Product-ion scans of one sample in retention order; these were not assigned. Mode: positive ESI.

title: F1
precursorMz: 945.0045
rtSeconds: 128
peak_mz: [681.393,756.818,806.838,848.772,871.981,897.637,920.957,921.996,938.860]
rel_int: [89,58,49,58,45,70,70,100,32]

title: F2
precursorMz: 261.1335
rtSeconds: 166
peak_mz: [111.891,112.923,118.068,126.020,130.050,130.082,140.070,140.988,142.061,146.999,189.935,194.999,196.943,198.909,198.959,208.932,214.920,222.083,223.116,249.043,258.877,261.131]
rel_int: [12,12,19,15,19,17,15,15,18,15,18,13,10,13,14,11,10,17,13,14,16,100]

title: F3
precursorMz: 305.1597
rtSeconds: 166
peak_mz: [100.042,119.007,126.966,127.088,134.923,145.017,156.010,158.040,161.868,163.027,165.079,186.104,195.110,196.085,197.170,202.076,217.058,236.887,245.897,256.931,294.902,305.158]
rel_int: [7,6,6,7,6,6,6,6,6,7,13,6,6,9,7,6,7,8,6,6,6,100]

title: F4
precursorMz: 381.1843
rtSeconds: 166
peak_mz: [115.088,136.074,146.062,185.102,191.079,193.080,206.083,207.978,212.105,242.134,251.103,252.105,254.160,267.957,321.118,334.949,337.141,340.185,340.214,342.236,368.205,369.189]
rel_int: [7,36,10,6,12,6,11,8,13,15,100,18,16,9,11,7,7,8,12,7,8,9]

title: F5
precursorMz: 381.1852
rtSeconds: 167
peak_mz: [113.069,136.076,137.082,145.063,146.057,185.099,191.081,194.129,206.078,212.153,234.096,242.140,251.102,252.109,254.158,279.102,289.137,289.178,321.133,346.002,368.206,370.214]
rel_int: [10,56,10,10,11,17,28,17,14,12,11,10,100,27,29,10,11,12,11,10,15,10]

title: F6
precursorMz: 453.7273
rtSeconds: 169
peak_mz: [97.033,129.103,133.057,152.060,169.133,180.120,187.145,188.145,213.089,222.125,227.117,240.137,258.164,283.165,299.072,305.193,318.166,344.936,356.681,388.137,389.143,434.228]
rel_int: [20,32,19,21,16,18,100,23,19,19,18,18,18,16,19,36,17,18,18,18,17,24]

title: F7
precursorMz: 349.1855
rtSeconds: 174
peak_mz: [127.033,129.101,138.059,139.038,139.092,179.085,191.086,197.011,207.061,208.024,219.121,220.827,222.071,233.064,240.126,259.099,271.979,272.172,302.060,305.185,333.039,349.182]
rel_int: [9,10,9,9,7,10,9,8,10,9,8,8,9,9,11,10,10,8,11,9,7,100]

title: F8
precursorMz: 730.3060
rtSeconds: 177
peak_mz: [107.962,113.058,161.125,182.097,208.095,225.157,229.117,330.165,372.999,374.157,443.864,448.202,570.285,576.456,603.906,607.379,625.269,639.814,653.910,663.825,666.792,730.310]
rel_int: [13,18,14,13,11,20,12,21,10,14,13,13,15,16,15,10,11,14,12,10,11,100]

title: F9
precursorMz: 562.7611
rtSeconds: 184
peak_mz: [114.055,129.110,161.092,169.131,186.080,201.123,215.142,216.083,226.119,339.165,437.073,437.998,448.723,451.021,454.706,457.175,458.295,497.734,506.743,522.194,548.247,562.755]
rel_int: [15,15,15,16,17,15,15,16,18,15,17,15,16,15,17,16,15,16,16,16,15,100]

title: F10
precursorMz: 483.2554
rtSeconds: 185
peak_mz: [131.082,132.080,142.049,157.098,158.103,168.082,177.041,185.094,195.116,196.060,227.102,227.249,228.134,278.114,312.677,340.187,353.181,411.196,418.226,431.181,437.239,474.254]
rel_int: [65,23,32,45,19,18,21,42,18,21,21,19,100,21,19,21,46,32,19,22,24,23]

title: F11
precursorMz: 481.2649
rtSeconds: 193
peak_mz: [127.047,129.067,129.102,157.096,164.050,179.067,185.087,207.112,224.909,241.992,302.929,311.172,334.879,347.013,365.135,379.112,379.407,395.213,409.170,409.210,440.253,481.261]
rel_int: [5,7,6,11,6,5,5,6,8,6,6,6,8,6,7,7,6,7,5,8,6,100]

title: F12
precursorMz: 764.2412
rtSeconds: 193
peak_mz: [102.051,129.104,183.148,187.145,199.075,200.106,203.106,226.116,244.129,258.111,325.152,327.219,426.696,427.190,545.328,577.264,630.065,668.315,700.714,701.883,715.300,732.348]
rel_int: [22,100,31,26,35,23,40,24,27,27,22,22,24,33,24,23,22,32,23,34,23,34]

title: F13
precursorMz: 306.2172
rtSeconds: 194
peak_mz: [142.058,143.085,155.064,172.081,175.124,183.145,185.103,198.082,199.063,201.090,208.943,210.953,227.171,232.961,235.165,236.936,238.962,240.095,242.215,248.902,265.876,281.955]
rel_int: [51,60,52,53,100,61,56,57,67,65,53,56,56,63,55,55,78,61,81,54,62,58]

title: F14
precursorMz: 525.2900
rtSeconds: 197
peak_mz: [127.036,128.052,149.127,160.991,166.086,170.095,197.133,231.121,244.124,275.165,288.251,321.194,329.092,380.140,420.466,439.094,448.695,481.166,501.189,503.276,505.234,525.289]
rel_int: [17,16,15,18,14,17,18,14,13,17,15,18,16,15,14,15,19,16,17,16,17,100]

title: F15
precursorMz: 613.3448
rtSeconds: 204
peak_mz: [102.060,141.099,147.078,197.167,200.139,203.070,316.121,352.196,381.223,384.939,386.870,403.206,420.217,424.331,438.001,442.996,452.882,457.974,526.869,527.692,557.328,613.342]
rel_int: [21,18,14,20,19,16,17,28,16,18,15,20,22,17,16,16,17,17,16,20,16,100]

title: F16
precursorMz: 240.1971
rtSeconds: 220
peak_mz: [96.081,132.092,152.955,154.908,168.012,191.997,194.195,201.160,202.900,203.178,208.185,209.190,216.176,217.193,222.008,222.185,223.188,223.220,229.188,230.202,231.191,238.199]
rel_int: [11,12,12,13,11,12,21,12,12,17,33,16,15,100,14,29,20,11,11,14,20,15]

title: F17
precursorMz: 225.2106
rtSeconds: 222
peak_mz: [101.949,103.994,114.956,124.119,138.122,140.948,142.975,143.960,162.017,182.989,187.167,193.183,195.107,202.960,208.209,209.188,210.187,216.203,217.207,222.225,223.190,225.210]
rel_int: [24,11,10,10,12,9,15,9,12,9,10,11,9,9,16,9,9,80,19,10,10,100]

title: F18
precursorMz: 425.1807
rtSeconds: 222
peak_mz: [107.970,127.025,244.886,277.089,283.899,285.117,286.086,289.087,290.092,293.168,298.098,298.143,298.212,306.047,311.144,324.172,327.873,332.140,354.156,390.110,393.850,397.960]
rel_int: [16,19,21,25,21,21,16,20,16,19,100,18,21,15,21,17,17,35,19,17,16,19]

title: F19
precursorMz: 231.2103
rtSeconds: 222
peak_mz: [97.992,118.114,127.114,139.031,139.129,140.146,158.147,167.129,171.021,180.152,186.929,192.939,197.086,201.203,208.209,209.183,210.202,215.197,222.194,222.221,223.196,224.202]
rel_int: [11,11,9,9,9,9,8,10,11,10,10,9,8,11,25,9,100,9,10,9,9,18]

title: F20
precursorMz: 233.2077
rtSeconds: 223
peak_mz: [119.120,126.125,130.981,145.015,159.134,159.155,167.150,168.152,170.953,174.145,174.164,186.922,194.192,196.169,203.179,208.205,210.204,211.211,222.190,223.214,224.202,233.204]
rel_int: [7,7,9,7,8,7,8,8,9,8,7,9,7,8,7,19,100,14,9,8,26,14]

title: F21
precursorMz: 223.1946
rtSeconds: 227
peak_mz: [93.071,101.951,105.068,111.101,112.112,117.069,124.021,133.098,141.980,152.144,160.987,166.147,167.152,180.952,196.773,204.172,208.210,209.169,210.183,215.191,216.206,223.194]
rel_int: [23,32,17,20,16,16,18,15,16,16,18,16,20,15,17,16,38,21,19,20,20,100]

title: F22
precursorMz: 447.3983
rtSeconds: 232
peak_mz: [151.994,160.121,179.077,198.959,204.935,210.187,212.199,221.064,237.076,237.104,253.076,265.979,301.178,302.132,319.875,331.218,361.239,398.031,427.189,429.372,445.383,447.396]
rel_int: [10,9,8,8,10,11,9,12,10,8,8,13,9,9,10,12,10,10,11,10,10,100]

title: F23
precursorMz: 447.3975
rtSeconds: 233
peak_mz: [130.944,145.096,147.956,179.904,197.916,211.103,212.206,218.918,218.959,222.187,232.985,236.201,278.151,300.033,300.933,311.190,313.193,326.074,346.957,422.337,445.417,447.398]
rel_int: [15,19,18,19,18,17,27,19,18,15,17,15,16,21,25,17,18,17,20,15,18,100]

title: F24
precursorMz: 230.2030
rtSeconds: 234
peak_mz: [97.078,110.094,119.117,123.121,147.136,151.031,152.144,158.942,160.143,166.142,168.133,181.954,194.195,196.168,201.180,204.935,210.222,217.196,222.201,223.199,224.196,230.200]
rel_int: [26,19,19,22,18,20,21,19,18,21,18,18,18,23,21,19,21,19,22,40,49,100]

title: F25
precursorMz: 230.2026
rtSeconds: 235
peak_mz: [110.094,117.962,118.107,120.095,126.089,151.132,160.138,173.146,182.167,196.180,206.187,208.183,208.207,209.199,209.934,210.184,217.192,220.205,222.180,223.196,224.209,230.201]
rel_int: [13,9,9,10,9,9,10,9,9,9,8,16,18,18,8,15,12,10,17,22,11,100]

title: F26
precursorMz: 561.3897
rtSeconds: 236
peak_mz: [123.081,132.080,172.139,177.083,184.073,196.115,226.186,230.093,259.178,288.938,353.374,371.233,372.942,395.166,396.188,411.448,446.909,447.395,448.395,449.394,449.442,467.391]
rel_int: [13,12,11,11,11,10,14,11,11,10,11,13,13,10,11,10,12,100,79,18,11,11]

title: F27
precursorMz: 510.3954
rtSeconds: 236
peak_mz: [128.063,135.001,157.096,214.092,216.083,251.982,277.010,277.153,314.905,345.029,362.876,365.002,369.238,379.911,388.352,418.172,447.393,448.394,449.446,469.244,495.316,508.330]
rel_int: [13,17,12,16,14,14,15,16,19,16,12,12,23,13,18,13,100,27,14,16,16,15]

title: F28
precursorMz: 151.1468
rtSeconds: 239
peak_mz: [89.913,94.067,97.108,103.123,105.074,106.064,109.094,110.006,110.979,112.111,113.115,116.929,117.073,121.130,122.099,123.097,125.025,129.020,134.099,134.964,135.105,136.108]
rel_int: [5,7,8,8,6,8,5,7,5,12,7,11,6,9,6,6,6,6,19,7,100,28]

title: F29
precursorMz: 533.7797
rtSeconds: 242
peak_mz: [130.066,141.045,159.092,188.072,203.068,205.101,248.167,281.042,284.140,302.151,303.157,339.198,369.208,379.934,383.203,383.687,416.720,417.742,433.486,500.659,507.352,518.286]
rel_int: [20,11,10,12,9,14,10,13,19,100,28,10,10,13,9,10,11,12,10,9,10,17]

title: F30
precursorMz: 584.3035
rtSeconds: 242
peak_mz: [116.073,130.061,159.098,199.105,232.020,241.138,258.155,302.070,302.150,303.148,310.934,355.209,389.710,425.230,432.194,433.714,435.726,450.843,482.757,488.246,502.370,582.310]
rel_int: [10,10,11,12,11,10,36,12,100,23,10,8,11,9,12,8,9,9,14,10,10,13]

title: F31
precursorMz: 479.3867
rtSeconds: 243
peak_mz: [117.069,120.077,184.152,211.144,220.171,238.181,254.214,283.242,352.428,360.291,370.931,425.348,432.380,433.366,443.362,444.367,444.460,461.374,462.381,462.432,463.378,479.384]
rel_int: [2,6,3,2,2,3,3,3,3,2,3,5,3,3,20,5,3,30,11,3,4,100]

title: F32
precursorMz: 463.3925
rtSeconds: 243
peak_mz: [135.087,148.082,166.122,209.090,209.205,210.185,225.092,228.198,234.083,238.179,239.218,267.048,344.944,345.395,371.870,444.897,445.379,445.917,446.382,460.060,461.409,463.393]
rel_int: [4,4,4,4,4,4,4,4,4,4,5,4,4,4,4,4,11,4,4,4,20,100]

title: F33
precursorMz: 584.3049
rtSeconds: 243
peak_mz: [130.072,138.087,159.060,200.126,205.100,223.140,241.130,258.159,302.152,303.156,304.160,375.197,419.728,420.234,424.746,434.721,482.259,483.320,483.754,488.312,511.831,541.997]
rel_int: [17,19,14,20,15,19,17,62,100,34,16,14,17,17,18,17,16,15,17,17,14,22]

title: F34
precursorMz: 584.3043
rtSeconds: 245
peak_mz: [159.094,188.110,193.122,226.953,253.105,266.139,302.150,303.153,366.692,419.747,429.159,451.250,458.896,460.261,468.241,473.408,482.256,482.756,483.767,505.386,519.836,581.591]
rel_int: [19,20,17,22,16,16,100,43,19,31,24,18,20,17,19,16,33,17,23,22,20,16]

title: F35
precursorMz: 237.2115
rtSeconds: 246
peak_mz: [94.067,99.989,101.982,138.134,142.058,176.956,182.167,188.039,197.092,202.186,208.185,210.188,215.189,216.204,220.206,222.181,224.203,228.208,230.201,230.964,231.187,237.208]
rel_int: [9,19,14,11,9,12,10,10,10,10,28,17,12,100,10,9,20,10,22,16,12,20]

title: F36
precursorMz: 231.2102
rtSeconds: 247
peak_mz: [96.081,106.002,114.091,118.114,119.119,124.967,164.982,177.133,186.142,186.914,206.190,208.205,209.196,210.189,213.167,215.019,217.194,222.192,223.193,224.200,225.208,231.208]
rel_int: [6,7,7,8,6,8,7,8,9,6,9,11,55,14,8,7,11,13,22,22,7,100]

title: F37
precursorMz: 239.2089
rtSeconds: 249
peak_mz: [101.950,118.109,124.003,125.101,138.127,166.139,168.151,173.151,179.909,194.189,208.186,208.191,210.185,212.171,216.204,217.207,222.215,224.202,226.221,230.200,231.196,237.207]
rel_int: [13,13,13,13,14,17,15,14,15,34,28,18,26,16,100,24,18,14,13,41,16,27]

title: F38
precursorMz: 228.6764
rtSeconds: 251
peak_mz: [107.088,109.101,113.098,114.919,118.036,125.119,130.049,165.980,166.160,176.094,176.144,178.157,179.000,183.101,194.174,194.929,208.174,208.204,221.197,222.185,224.202,226.176]
rel_int: [56,64,48,51,67,56,50,57,68,70,55,50,50,74,51,60,49,54,59,57,100,50]

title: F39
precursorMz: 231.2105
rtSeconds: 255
peak_mz: [97.104,98.102,109.104,120.947,128.985,140.912,149.013,162.005,171.030,175.057,192.182,206.189,208.210,209.144,210.185,210.950,215.054,216.187,223.192,223.223,224.206,231.207]
rel_int: [21,20,19,22,20,19,17,21,25,25,20,18,25,19,20,23,18,22,23,20,36,100]

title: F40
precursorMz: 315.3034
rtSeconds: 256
peak_mz: [98.069,98.101,99.102,119.087,120.081,143.084,145.050,151.055,156.094,170.194,184.205,185.043,197.055,199.049,214.913,224.202,238.252,238.288,239.256,240.092,240.255,255.280]
rel_int: [9,11,10,12,8,11,8,9,8,10,8,8,10,8,8,20,100,9,43,8,9,10]

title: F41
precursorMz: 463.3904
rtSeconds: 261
peak_mz: [204.172,207.060,214.914,216.080,223.179,234.102,236.198,249.923,260.195,264.169,269.902,280.013,305.178,310.895,323.241,344.840,416.351,419.423,445.379,461.408,461.872,463.393]
rel_int: [14,18,15,13,14,15,19,19,14,20,17,15,16,17,16,16,18,14,18,100,21,72]

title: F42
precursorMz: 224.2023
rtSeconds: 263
peak_mz: [101.951,113.962,116.975,117.932,126.971,130.926,136.930,140.962,141.055,141.959,154.119,164.143,166.962,185.055,188.922,196.171,198.951,200.000,201.181,208.204,210.186,224.201]
rel_int: [30,15,14,15,15,12,12,17,15,17,18,13,13,15,14,12,16,19,14,14,13,100]

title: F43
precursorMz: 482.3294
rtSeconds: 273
peak_mz: [110.031,133.107,139.003,146.117,166.081,183.116,184.984,195.118,235.132,237.101,239.002,252.949,298.941,303.906,308.919,333.820,338.374,379.050,408.289,435.709,478.188,482.326]
rel_int: [17,17,12,17,12,13,18,14,12,12,12,13,12,14,14,12,13,14,12,16,15,100]

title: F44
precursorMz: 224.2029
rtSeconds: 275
peak_mz: [101.949,114.088,118.114,142.976,144.005,146.138,156.961,161.151,171.156,187.168,196.067,196.176,207.188,208.206,209.211,210.184,215.195,216.197,221.211,222.185,222.223,224.201]
rel_int: [5,2,2,3,2,2,3,4,3,3,2,3,2,8,6,6,15,2,2,4,4,100]

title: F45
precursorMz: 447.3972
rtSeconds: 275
peak_mz: [95.083,136.934,150.033,185.090,213.039,217.163,221.132,222.186,223.190,224.198,230.166,236.198,236.917,237.168,238.218,241.176,261.143,301.137,319.022,363.213,404.253,447.393]
rel_int: [7,7,8,8,7,8,8,9,9,9,8,7,7,7,8,7,9,7,9,7,7,100]

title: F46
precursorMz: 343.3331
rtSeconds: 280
peak_mz: [97.062,98.079,111.109,121.104,135.119,136.920,171.044,184.208,186.218,186.914,204.932,210.918,221.061,242.215,252.268,253.273,268.964,269.293,313.141,318.712,331.218,343.337]
rel_int: [9,8,6,8,7,7,6,9,7,7,8,6,6,8,100,31,8,10,6,8,8,10]

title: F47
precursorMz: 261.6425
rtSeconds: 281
peak_mz: [105.113,109.102,131.994,132.990,159.080,164.969,168.028,185.136,191.155,201.110,206.119,207.118,210.933,222.142,225.109,229.050,231.148,235.129,242.194,250.065,253.139]
rel_int: [93,86,97,73,100,67,67,67,78,90,78,82,74,71,86,67,93,99,78,74,82]

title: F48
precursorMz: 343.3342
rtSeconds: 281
peak_mz: [98.104,111.080,122.107,139.113,149.135,156.983,158.077,163.109,189.141,224.936,252.267,253.271,254.093,262.731,266.284,267.110,282.114,282.195,290.129,292.130,324.283,326.307]
rel_int: [9,14,9,10,10,11,8,10,9,9,100,22,9,12,15,10,12,9,9,9,9,8]

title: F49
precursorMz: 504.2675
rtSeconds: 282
peak_mz: [120.018,129.106,151.073,215.142,326.138,338.033,351.211,354.711,417.188,421.156,431.276,444.921,451.240,471.251,478.415,481.253,486.245,487.260,488.268,488.475,502.443,504.263]
rel_int: [7,7,5,5,8,5,5,7,5,6,5,6,5,6,5,5,15,7,9,6,6,100]

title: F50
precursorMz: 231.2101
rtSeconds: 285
peak_mz: [97.064,121.102,125.121,128.993,133.965,134.124,135.117,140.146,147.117,149.062,166.157,168.916,185.212,201.081,208.204,210.182,210.225,211.170,217.196,217.225,223.202,231.209]
rel_int: [9,7,7,7,7,8,7,7,7,7,8,7,8,8,10,7,8,7,7,9,7,100]

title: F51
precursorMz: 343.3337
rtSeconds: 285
peak_mz: [176.104,188.922,198.135,198.219,199.223,207.126,208.127,211.123,222.964,227.060,230.154,237.080,238.249,257.911,266.285,267.287,268.287,283.311,284.317,303.161,320.231,326.314]
rel_int: [10,11,10,25,11,15,13,15,14,11,18,10,10,9,100,47,16,20,9,12,15,16]

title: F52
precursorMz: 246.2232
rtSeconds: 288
peak_mz: [94.078,97.994,120.079,131.998,134.099,137.058,142.975,155.158,160.022,160.991,162.096,171.065,184.952,189.023,190.166,203.019,204.149,211.034,221.923,244.046,244.207,246.220]
rel_int: [16,13,10,12,18,12,11,13,10,14,10,14,14,13,15,13,12,12,12,11,11,100]

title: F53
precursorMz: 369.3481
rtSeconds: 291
peak_mz: [98.095,98.972,128.036,129.031,154.025,169.020,169.090,178.886,187.023,195.068,202.900,234.931,236.930,278.285,279.288,280.296,282.105,287.033,295.302,340.156,342.848,343.132]
rel_int: [14,11,14,14,16,16,16,17,15,14,14,15,14,100,15,16,17,15,12,22,12,19]

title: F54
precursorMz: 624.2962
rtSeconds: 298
peak_mz: [107.968,111.048,171.125,181.063,182.115,214.136,221.096,231.033,232.041,281.096,295.103,328.108,350.164,374.213,392.234,402.203,477.241,478.237,478.271,549.256,550.265,561.257]
rel_int: [12,15,13,12,12,13,13,13,13,13,13,13,32,15,12,12,100,37,23,15,17,13]

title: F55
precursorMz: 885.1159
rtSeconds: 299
peak_mz: [107.964,116.069,187.156,229.158,235.102,263.098,268.951,282.174,286.180,362.925,375.174,457.948,473.790,474.778,526.942,549.229,685.415,691.477,733.411,771.170,811.384,872.493]
rel_int: [13,100,15,23,17,16,11,12,27,13,17,16,11,13,11,11,14,13,11,11,16,13]

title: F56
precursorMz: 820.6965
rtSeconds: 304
peak_mz: [116.070,158.954,233.166,243.941,261.220,262.163,376.182,422.751,441.938,503.232,518.280,546.291,547.301,550.144,581.681,587.306,645.321,662.308,696.343,744.399,763.849,781.457]
rel_int: [100,22,33,13,15,20,23,17,16,13,14,12,15,13,14,20,15,13,15,14,15,15]

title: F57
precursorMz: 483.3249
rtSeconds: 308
peak_mz: [107.087,107.968,115.079,128.052,150.130,162.126,173.077,195.118,199.144,232.133,234.156,238.165,240.172,253.177,257.200,358.276,365.217,378.868,408.284,457.386,481.260,483.320]
rel_int: [7,7,6,8,7,9,7,7,6,17,8,6,6,7,7,6,6,6,15,9,6,100]

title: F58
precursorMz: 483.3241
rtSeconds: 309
peak_mz: [110.025,127.029,162.127,175.998,176.117,177.143,191.177,232.129,233.143,252.193,261.139,278.183,300.184,331.174,362.871,366.230,379.941,380.318,408.305,447.203,480.353,483.320]
rel_int: [11,10,10,9,9,10,10,16,10,11,10,9,9,9,11,14,11,10,11,11,11,100]

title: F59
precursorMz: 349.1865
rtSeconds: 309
peak_mz: [100.109,121.069,146.119,167.046,186.919,189.042,213.080,217.069,219.053,256.264,275.181,327.163,329.279,331.182,340.900,349.184]
rel_int: [17,14,14,17,10,17,18,9,13,16,10,8,16,5,17,100]

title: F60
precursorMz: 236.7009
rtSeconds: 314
peak_mz: [111.080,117.997,123.081,136.116,137.055,137.123,144.115,144.998,150.013,150.125,156.978,170.018,180.173,202.172,208.167,208.198,209.200,210.185,223.193,224.201,225.202,225.235]
rel_int: [20,16,19,15,16,18,18,17,17,15,19,20,16,19,15,15,19,15,100,49,16,20]

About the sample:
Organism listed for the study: Scleractinia
MS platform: maXis
Study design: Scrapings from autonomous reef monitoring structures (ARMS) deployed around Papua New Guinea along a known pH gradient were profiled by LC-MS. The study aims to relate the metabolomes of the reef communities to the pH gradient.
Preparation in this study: Scrapings from ARMS units extracted and analysed by LC-MS/MS on a Bruker maXis qTOF.
Material: ARMS unit scrapings
Setting: coral reef with pH gradient, Papua New Guinea
Method: maXis qTOF LC-MS
Study: Papua New Guinea pH gradient ARMS
